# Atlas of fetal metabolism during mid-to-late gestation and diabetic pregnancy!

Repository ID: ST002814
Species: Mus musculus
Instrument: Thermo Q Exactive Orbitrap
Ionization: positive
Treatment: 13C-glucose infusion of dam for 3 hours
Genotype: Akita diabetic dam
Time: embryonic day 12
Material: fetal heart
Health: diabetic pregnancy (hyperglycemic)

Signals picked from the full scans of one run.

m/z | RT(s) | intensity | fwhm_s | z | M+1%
176.924 | 668 | 6.5e3 | 50 | - | -
189.135 | 671 | 2.0e5 | 28 | 1 | 7
306.093 | 671 | 4.1e4 | 18 | - | -
464.081 | 671 | 1.9e4 | 18 | - | -
328.075 | 671 | 1.4e4 | 18 | - | -
714.812 | 671 | 1.1e4 | 67 | - | -
527.941 | 671 | 7.8e3 | 25 | - | -
133.103 | 671 | 6.5e3 | 21 | - | -
246.243 | 671 | 4.6e3 | 28 | - | -
278.881 | 671 | 3.8e3 | 21 | - | -
257.153 | 675 | 2.9e5 | 39 | 1 | 9
142.948 | 675 | 1.4e5 | 67 | - | -
284.197 | 675 | 6.8e4 | 53 | 1 | 13
260.011 | 675 | 1.9e4 | 70 | - | -
354.036 | 675 | 1.3e4 | 64 | - | -
244.034 | 675 | 1.1e4 | 71 | - | -
195.969 | 675 | 6.3e3 | 67 | - | -
112.051 | 675 | 5.5e3 | 46 | - | -
277.968 | 675 | 4.2e3 | 35 | - | -
327.337 | 675 | 4.1e3 | 25 | - | -
218.984 | 679 | 5.6e4 | 77 | - | -
220.925 | 679 | 2.7e4 | 67 | - | -
183.111 | 679 | 2.4e4 | 21 | - | -
428.276 | 679 | 1.7e4 | 43 | - | -
281.088 | 679 | 8.1e3 | 18 | - | -
161.106 | 679 | 6.7e3 | 14 | - | -
164.009 | 679 | 6.6e3 | 70 | - | -
288.196 | 679 | 5.3e3 | 35 | - | -
285.181 | 679 | 4.9e3 | 39 | - | -
193.002 | 679 | 4.2e3 | 35 | - | -
236.899 | 679 | 4.1e3 | 28 | - | -
424.102 | 682 | 4.6e4 | 21 | - | -
446.084 | 682 | 1.4e4 | 14 | - | -
339.264 | 682 | 1.2e4 | 42 | - | -
372.216 | 682 | 1.1e4 | 21 | - | -
216.171 | 682 | 9.8e3 | 28 | - | -
205.093 | 682 | 8.9e3 | 14 | - | -
306.076 | 682 | 7.7e3 | 14 | - | -
466.113 | 682 | 7.0e3 | 14 | - | -
198.149 | 682 | 4.4e3 | 46 | - | -
389.046 | 682 | 4.1e3 | 28 | - | -
137.071 | 686 | 1.6e5 | 28 | 1 | 8
217.950 | 686 | 4.5e4 | 67 | - | -
164.930 | 686 | 4.4e4 | 64 | - | -
212.127 | 686 | 4.2e4 | 46 | - | -
223.955 | 686 | 2.6e4 | 57 | - | -
120.973 | 686 | 2.0e4 | 60 | - | -
239.933 | 686 | 1.9e4 | 57 | - | -
222.921 | 686 | 1.1e4 | 57 | - | -
180.904 | 686 | 1.0e4 | 60 | - | -
280.984 | 686 | 8.1e3 | 243 | - | -
358.234 | 686 | 7.5e3 | 28 | - | -
183.975 | 686 | 6.7e3 | 57 | - | -
322.966 | 686 | 6.4e3 | 50 | - | -
238.899 | 686 | 6.1e3 | 50 | - | -
161.150 | 686 | 5.9e3 | 14 | - | -
274.994 | 686 | 5.0e3 | 50 | - | -
166.975 | 686 | 4.9e3 | 46 | - | -
258.977 | 686 | 4.0e3 | 18 | - | -
203.007 | 689 | 7.1e4 | 74 | - | -
201.973 | 689 | 2.7e4 | 64 | - | -
243.000 | 689 | 2.0e4 | 64 | - | -
143.049 | 689 | 7.7e3 | 70 | - | -
303.921 | 689 | 7.2e3 | 46 | - | -
186.912 | 689 | 6.5e3 | 46 | - | -
242.907 | 689 | 6.5e3 | 53 | - | -
212.034 | 689 | 6.0e3 | 53 | - | -
370.001 | 689 | 5.4e3 | 53 | - | -
296.962 | 689 | 4.9e3 | 46 | - | -
218.896 | 689 | 3.6e3 | 28 | - | -
203.956 | 693 | 1.7e4 | 60 | - | -
186.944 | 693 | 1.6e4 | 53 | - | -
205.005 | 693 | 9.1e3 | 74 | - | -
136.950 | 693 | 8.1e3 | 60 | - | -
319.899 | 693 | 5.5e3 | 43 | - | -
195.975 | 693 | 4.6e3 | 35 | - | -
380.894 | 693 | 4.3e3 | 25 | - | -
255.098 | 696 | 1.3e4 | 35 | - | -
358.030 | 696 | 1.1e4 | 49 | - | -
160.108 | 696 | 8.8e3 | 59 | - | -
239.964 | 696 | 7.0e3 | 49 | - | -
137.981 | 696 | 3.7e3 | 32 | - | -
598.069 | 700 | 1.9e5 | 21 | 1 | 29
603.025 | 700 | 6.1e4 | 21 | 1 | 26
405.010 | 700 | 5.3e4 | 18 | 1 | 13
251.160 | 700 | 4.3e4 | 28 | 1 | 24
604.089 | 700 | 4.1e4 | 21 | - | -
601.078 | 700 | 3.2e4 | 21 | 1 | 39
422.036 | 700 | 2.3e4 | 21 | - | -
625.007 | 700 | 1.9e4 | 18 | - | -
257.180 | 700 | 1.7e4 | 28 | - | -
609.045 | 700 | 1.4e4 | 18 | - | -
606.035 | 700 | 1.0e4 | 14 | - | -
581.042 | 700 | 1.0e4 | 18 | - | -
603.085 | 700 | 9.9e3 | 18 | - | -
618.990 | 700 | 8.9e3 | 14 | - | -
116.002 | 700 | 6.8e3 | 98 | - | -
251.978 | 700 | 3.9e3 | 32 | - | -
212.070 | 704 | 7.8e3 | 42 | - | -
240.998 | 704 | 5.0e3 | 46 | - | -
250.994 | 704 | 4.9e3 | 32 | - | -
545.983 | 707 | 1.4e4 | 24 | - | -
212.019 | 707 | 9.6e3 | 18 | - | -
142.052 | 707 | 6.6e3 | 53 | - | -
561.945 | 707 | 5.8e3 | 17 | - | -
375.938 | 707 | 5.6e3 | 53 | - | -
585.960 | 707 | 5.3e3 | 14 | - | -
324.899 | 707 | 5.1e3 | 43 | - | -
322.910 | 707 | 5.1e3 | 21 | - | -
320.928 | 707 | 4.6e3 | 32 | - | -
104.060 | 707 | 4.2e3 | 18 | - | -
523.999 | 711 | 9.0e4 | 28 | 1 | 17
563.978 | 711 | 1.8e4 | 31 | - | -
562.994 | 711 | 1.1e4 | 31 | - | -
581.005 | 711 | 9.1e3 | 24 | - | -
302.917 | 711 | 6.7e3 | 53 | - | -
527.007 | 711 | 6.3e3 | 14 | - | -
325.161 | 714 | 1.4e5 | 24 | 1 | 14
84.081 | 714 | 1.7e4 | 21 | - | -
487.214 | 714 | 1.2e4 | 24 | - | -
209.069 | 714 | 9.2e3 | 66 | - | -
586.995 | 714 | 7.5e3 | 31 | - | -
206.103 | 714 | 6.0e3 | 208 | - | -
643.945 | 714 | 4.1e3 | 14 | - | -
212.127 | 717 | 4.8e4 | 45 | - | -
347.143 | 717 | 3.3e4 | 24 | - | -
212.058 | 717 | 2.6e4 | 14 | - | -
147.162 | 717 | 2.6e4 | 21 | - | -
204.135 | 717 | 1.2e4 | 17 | - | -
202.144 | 717 | 7.1e3 | 301 | - | -
177.055 | 717 | 6.6e3 | 70 | - | -
147.093 | 721 | 1.0e5 | 24 | - | -
147.132 | 721 | 8.2e4 | 21 | - | -
315.159 | 721 | 3.8e4 | 62 | - | -
320.218 | 721 | 3.6e4 | 28 | 1 | 27
212.178 | 721 | 3.0e4 | 21 | - | -
289.041 | 721 | 2.0e4 | 34 | - | -
311.036 | 721 | 1.5e4 | 31 | - | -
326.238 | 721 | 1.3e4 | 21 | - | -
435.160 | 721 | 1.3e4 | 14 | - | -
340.190 | 721 | 1.2e4 | 17 | - | -
692.073 | 721 | 1.0e4 | 17 | - | -
427.041 | 721 | 9.6e3 | 24 | - | -
200.128 | 721 | 8.1e3 | 157 | - | -
367.032 | 721 | 8.0e3 | 21 | - | -
284.077 | 721 | 7.1e3 | 21 | - | -
139.112 | 721 | 6.8e3 | 335 | - | -
146.118 | 721 | 6.2e3 | 295 | - | -
384.221 | 721 | 6.1e3 | 66 | - | -
229.074 | 721 | 6.0e3 | 21 | - | -
200.165 | 721 | 5.6e3 | 267 | - | -
220.178 | 721 | 5.0e3 | 42 | - | -
299.258 | 721 | 4.5e3 | 49 | - | -
191.077 | 724 | 2.2e5 | 28 | 1 | 6
293.219 | 724 | 2.2e5 | 14 | 1 | 14
191.103 | 724 | 8.1e4 | 24 | - | -
267.113 | 724 | 7.6e4 | 28 | 1 | 13
209.075 | 724 | 6.4e4 | 28 | - | -
315.201 | 724 | 5.7e4 | 17 | - | -
185.069 | 724 | 5.5e4 | 24 | - | -
315.188 | 724 | 5.5e4 | 17 | 1 | 20
267.072 | 724 | 5.1e4 | 24 | - | -
84.082 | 724 | 4.9e4 | 21 | - | -
289.054 | 724 | 4.6e4 | 24 | - | -
213.095 | 724 | 3.8e4 | 79 | - | -
331.165 | 724 | 3.6e4 | 17 | - | -
129.103 | 724 | 3.3e4 | 24 | - | -
174.124 | 724 | 3.2e4 | 21 | - | -
231.070 | 724 | 3.2e4 | 31 | - | -
212.013 | 724 | 2.9e4 | 38 | - | -
337.170 | 724 | 2.8e4 | 21 | - | -
173.110 | 724 | 2.6e4 | 28 | - | -
225.053 | 724 | 2.4e4 | 28 | - | -
413.165 | 724 | 2.4e4 | 17 | - | -
249.068 | 724 | 2.3e4 | 31 | - | -
359.165 | 724 | 2.3e4 | 17 | - | -
353.147 | 724 | 2.0e4 | 17 | - | -
207.051 | 724 | 2.0e4 | 28 | - | -
670.104 | 724 | 2.0e4 | 21 | - | -
212.075 | 724 | 1.9e4 | 27 | - | -
345.049 | 724 | 1.6e4 | 24 | - | -
317.219 | 724 | 1.5e4 | 21 | - | -
283.037 | 724 | 1.5e4 | 28 | - | -
212.066 | 724 | 1.4e4 | 27 | - | -
285.070 | 724 | 1.3e4 | 24 | - | -
244.097 | 724 | 1.2e4 | 24 | - | -
435.147 | 724 | 1.1e4 | 13 | - | -
346.046 | 724 | 1.1e4 | 28 | - | -
225.090 | 724 | 1.1e4 | 17 | - | -
423.183 | 724 | 1.0e4 | 17 | - | -
714.727 | 724 | 9.9e3 | 63 | - | -
211.073 | 724 | 9.7e3 | 28 | - | -
347.075 | 724 | 9.6e3 | 38 | - | -
447.034 | 724 | 9.6e3 | 21 | - | -
380.171 | 724 | 9.6e3 | 20 | - | -
449.023 | 724 | 9.2e3 | 17 | - | -
250.180 | 724 | 9.0e3 | 247 | - | -
387.031 | 724 | 8.5e3 | 21 | - | -
307.052 | 724 | 8.3e3 | 13 | - | -
291.024 | 724 | 8.2e3 | 28 | - | -
365.036 | 724 | 7.8e3 | 24 | - | -
273.069 | 724 | 7.8e3 | 21 | - | -
654.109 | 724 | 7.7e3 | 17 | - | -
399.145 | 724 | 7.6e3 | 81 | - | -
305.028 | 724 | 7.2e3 | 14 | - | -
393.140 | 724 | 7.1e3 | 17 | - | -
128.071 | 724 | 7.1e3 | 150 | - | -
230.175 | 724 | 7.0e3 | 301 | - | -
250.102 | 724 | 6.9e3 | 17 | - | -
216.124 | 724 | 6.1e3 | 70 | - | -
382.201 | 724 | 5.7e3 | 52 | - | -
143.011 | 724 | 5.1e3 | 236 | - | -
242.158 | 724 | 4.8e3 | 31 | - | -
187.097 | 724 | 4.6e3 | 70 | - | -
147.065 | 728 | 7.6e4 | 21 | - | -
147.133 | 728 | 6.8e4 | 21 | - | -
251.135 | 728 | 6.5e4 | 28 | 1 | 12
147.108 | 728 | 6.5e4 | 28 | - | -
226.087 | 728 | 5.8e4 | 28 | - | -
210.109 | 728 | 5.6e4 | 28 | - | -
147.091 | 728 | 3.7e4 | 21 | - | -
266.079 | 728 | 3.6e4 | 34 | - | -
267.059 | 728 | 3.5e4 | 31 | - | -
337.182 | 728 | 3.2e4 | 17 | - | -
369.057 | 728 | 2.1e4 | 28 | - | -
324.063 | 728 | 2.0e4 | 28 | - | -
147.123 | 728 | 1.9e4 | 21 | - | -
363.047 | 728 | 1.8e4 | 28 | - | -
207.092 | 728 | 1.7e4 | 28 | - | -
125.038 | 728 | 1.4e4 | 278 | - | -
429.143 | 728 | 1.3e4 | 17 | - | -
402.165 | 728 | 1.2e4 | 21 | - | -
714.644 | 728 | 1.2e4 | 24 | - | -
228.119 | 728 | 1.1e4 | 17 | - | -
212.079 | 728 | 1.0e4 | 129 | - | -
431.013 | 728 | 1.0e4 | 21 | - | -
469.016 | 728 | 8.3e3 | 24 | - | -
305.019 | 728 | 8.2e3 | 24 | - | -
385.029 | 728 | 8.0e3 | 21 | - | -
112.076 | 728 | 7.8e3 | 35 | - | -
113.060 | 728 | 7.5e3 | 271 | - | -
284.295 | 728 | 6.1e3 | 111 | - | -
236.113 | 728 | 4.9e3 | 28 | - | -
147.128 | 731 | 1.8e4 | 21 | - | -
147.137 | 735 | 2.7e4 | 17 | - | -
212.051 | 735 | 1.4e4 | 34 | - | -
243.138 | 735 | 1.4e4 | 41 | - | -
353.207 | 735 | 5.1e3 | 17 | - | -
212.016 | 738 | 1.9e4 | 59 | - | -
212.138 | 738 | 1.6e4 | 51 | - | -
212.176 | 742 | 2.6e4 | 41 | - | -
142.123 | 742 | 7.5e3 | 271 | - | -
79.022 | 745 | 2.8e5 | 31 | - | -
468.183 | 745 | 4.7e4 | 17 | - | -
262.238 | 745 | 6.8e3 | 298 | - | -
167.047 | 745 | 6.0e3 | 113 | - | -
175.111 | 748 | 1.2e5 | 27 | - | -
175.056 | 748 | 8.5e4 | 27 | - | -
360.033 | 748 | 5.6e4 | 17 | - | -
304.067 | 748 | 5.0e4 | 17 | - | -
665.130 | 748 | 3.8e4 | 14 | - | -
385.073 | 748 | 3.6e4 | 17 | 1 | 20
175.149 | 748 | 3.6e4 | 34 | - | -
555.148 | 748 | 3.5e4 | 17 | - | -
407.055 | 748 | 2.4e4 | 20 | - | -
367.135 | 748 | 2.3e4 | 17 | - | -
175.100 | 748 | 2.2e4 | 27 | - | -
237.196 | 748 | 2.1e4 | 530 | - | -
339.104 | 748 | 2.1e4 | 17 | - | -
165.068 | 748 | 2.0e4 | 257 | - | -
423.033 | 748 | 1.8e4 | 20 | - | -
425.141 | 748 | 1.5e4 | 14 | - | -
348.073 | 748 | 1.5e4 | 17 | - | -
382.015 | 748 | 1.2e4 | 20 | - | -
445.014 | 748 | 7.7e3 | 14 | - | -
244.034 | 748 | 7.6e3 | 141 | - | -
191.128 | 748 | 7.1e3 | 187 | - | -
313.000 | 748 | 6.4e3 | 166 | - | -
240.925 | 748 | 6.3e3 | 176 | - | -
370.234 | 748 | 6.2e3 | 278 | - | -
271.227 | 748 | 6.2e3 | 281 | - | -
192.160 | 748 | 5.9e3 | 187 | - | -
180.102 | 748 | 5.7e3 | 179 | - | -
113.071 | 748 | 5.5e3 | 95 | - | -
92.071 | 748 | 4.9e3 | 24 | - | -
354.285 | 748 | 4.8e3 | 56 | - | -
123.041 | 752 | 1.0e5 | 288 | 1 | 5
158.093 | 752 | 9.1e4 | 27 | - | -
386.207 | 752 | 7.0e4 | 24 | 1 | 16
366.041 | 752 | 6.0e4 | 20 | 1 | 19
401.051 | 752 | 3.8e4 | 17 | - | -
70.065 | 752 | 2.7e4 | 21 | - | -
388.023 | 752 | 2.1e4 | 17 | - | -
178.129 | 752 | 1.5e4 | 14 | - | -
124.041 | 752 | 1.5e4 | 267 | - | -
143.107 | 752 | 1.4e4 | 443 | - | -
276.073 | 752 | 1.4e4 | 21 | - | -
464.019 | 752 | 1.3e4 | 20 | - | -
518.171 | 752 | 1.2e4 | 17 | - | -
194.045 | 752 | 1.1e4 | 14 | - | -
429.037 | 752 | 1.1e4 | 17 | - | -
179.091 | 752 | 9.6e3 | 27 | - | -
286.056 | 752 | 9.4e3 | 14 | - | -
464.005 | 752 | 8.8e3 | 14 | - | -
415.211 | 752 | 6.9e3 | 69 | - | -
200.201 | 752 | 6.9e3 | 295 | - | -
178.986 | 752 | 6.6e3 | 155 | - | -
184.134 | 752 | 6.5e3 | 308 | - | -
226.180 | 752 | 6.5e3 | 148 | - | -
129.091 | 752 | 6.4e3 | 38 | - | -
246.243 | 752 | 6.3e3 | 55 | - | -
174.149 | 752 | 5.8e3 | 137 | - | -
183.098 | 752 | 5.4e3 | 166 | - | -
74.024 | 752 | 5.2e3 | 17 | - | -
268.191 | 752 | 5.0e3 | 70 | - | -
300.984 | 752 | 4.6e3 | 27 | - | -
281.267 | 752 | 4.6e3 | 77 | - | -
176.117 | 755 | 2.5e5 | 27 | 1 | 6
197.101 | 755 | 2.1e5 | 24 | 1 | 9
164.067 | 755 | 1.7e5 | 271 | 1 | 5
175.127 | 755 | 9.8e4 | 27 | - | -
175.145 | 755 | 9.7e4 | 24 | 1 | 8
175.126 | 755 | 8.0e4 | 21 | - | -
175.180 | 755 | 6.9e4 | 27 | 1 | 9
219.083 | 755 | 5.6e4 | 24 | - | -
238.115 | 755 | 4.0e4 | 24 | - | -
219.109 | 755 | 3.7e4 | 24 | - | -
254.093 | 755 | 3.0e4 | 27 | - | -
295.078 | 755 | 2.2e4 | 24 | - | -
175.132 | 755 | 2.2e4 | 31 | - | -
130.098 | 755 | 1.7e4 | 34 | - | -
213.075 | 755 | 1.5e4 | 24 | - | -
313.983 | 755 | 1.3e4 | 109 | - | -
391.961 | 755 | 1.2e4 | 106 | - | -
317.060 | 755 | 1.1e4 | 21 | - | -
253.097 | 755 | 1.1e4 | 21 | - | -
201.116 | 755 | 9.0e3 | 17 | - | -
447.347 | 755 | 8.3e3 | 226 | - | -
246.922 | 755 | 7.7e3 | 106 | - | -
295.119 | 755 | 7.4e3 | 24 | - | -
82.014 | 755 | 7.3e3 | 271 | - | -
144.139 | 755 | 6.8e3 | 304 | - | -
157.109 | 755 | 6.7e3 | 21 | - | -
216.160 | 755 | 6.0e3 | 197 | - | -
331.002 | 755 | 6.0e3 | 45 | - | -
179.107 | 755 | 5.7e3 | 24 | - | -
175.087 | 759 | 2.7e4 | 27 | - | -
237.081 | 759 | 1.8e4 | 27 | - | -
257.150 | 759 | 1.3e4 | 56 | - | -
223.097 | 759 | 1.3e4 | 144 | - | -
145.097 | 759 | 7.4e3 | 176 | - | -
220.178 | 759 | 6.2e3 | 31 | - | -
236.995 | 759 | 5.7e3 | 106 | - | -
138.066 | 759 | 5.6e3 | 127 | - | -
175.143 | 762 | 6.7e4 | 24 | 1 | 11
175.109 | 762 | 4.2e4 | 34 | - | -
175.135 | 762 | 3.5e4 | 21 | - | -
175.103 | 762 | 3.3e4 | 24 | - | -
175.151 | 762 | 2.4e4 | 24 | - | -
212.072 | 762 | 1.5e4 | 38 | - | -
212.116 | 762 | 1.4e4 | 86 | - | -
104.083 | 762 | 7.8e3 | 56 | - | -
202.107 | 762 | 6.2e3 | 187 | - | -
187.108 | 762 | 5.5e3 | 109 | - | -
188.092 | 762 | 5.3e3 | 176 | - | -
226.098 | 762 | 5.2e3 | 132 | - | -
166.065 | 765 | 2.4e4 | 274 | - | -
244.933 | 765 | 1.1e4 | 148 | - | -
280.935 | 765 | 9.5e3 | 73 | - | -
302.917 | 765 | 9.0e3 | 87 | - | -
205.005 | 765 | 8.9e3 | 155 | - | -
151.087 | 765 | 7.0e3 | 177 | - | -
184.966 | 765 | 6.3e3 | 74 | - | -
175.183 | 769 | 1.5e4 | 41 | - | -
318.938 | 769 | 9.0e3 | 99 | - | -
402.876 | 769 | 5.5e3 | 57 | - | -
242.158 | 769 | 5.4e3 | 176 | - | -
245.025 | 769 | 5.3e3 | 56 | - | -
272.259 | 769 | 4.5e3 | 82 | - | -
434.039 | 769 | 4.5e3 | 71 | - | -
396.916 | 772 | 1.0e4 | 116 | - | -
324.899 | 772 | 7.1e3 | 92 | - | -
189.143 | 772 | 6.9e3 | 17 | - | -
176.924 | 772 | 6.1e3 | 142 | - | -
198.149 | 772 | 5.5e3 | 159 | - | -
110.072 | 772 | 4.8e3 | 67 | - | -
211.117 | 776 | 1.8e4 | 28 | - | -
322.910 | 776 | 1.3e4 | 123 | - | -
320.969 | 776 | 1.1e4 | 98 | - | -
144.113 | 776 | 1.1e4 | 21 | - | -
212.120 | 776 | 1.0e4 | 17 | - | -
400.887 | 776 | 8.8e3 | 102 | - | -
173.129 | 776 | 6.2e3 | 308 | - | -
115.095 | 776 | 4.3e3 | 46 | - | -
274.274 | 776 | 4.2e3 | 39 | - | -
212.060 | 779 | 3.9e4 | 24 | - | -
212.127 | 779 | 3.4e4 | 14 | - | -
190.132 | 779 | 1.6e4 | 24 | - | -
189.126 | 779 | 7.8e3 | 21 | - | -
304.992 | 779 | 6.8e3 | 98 | - | -
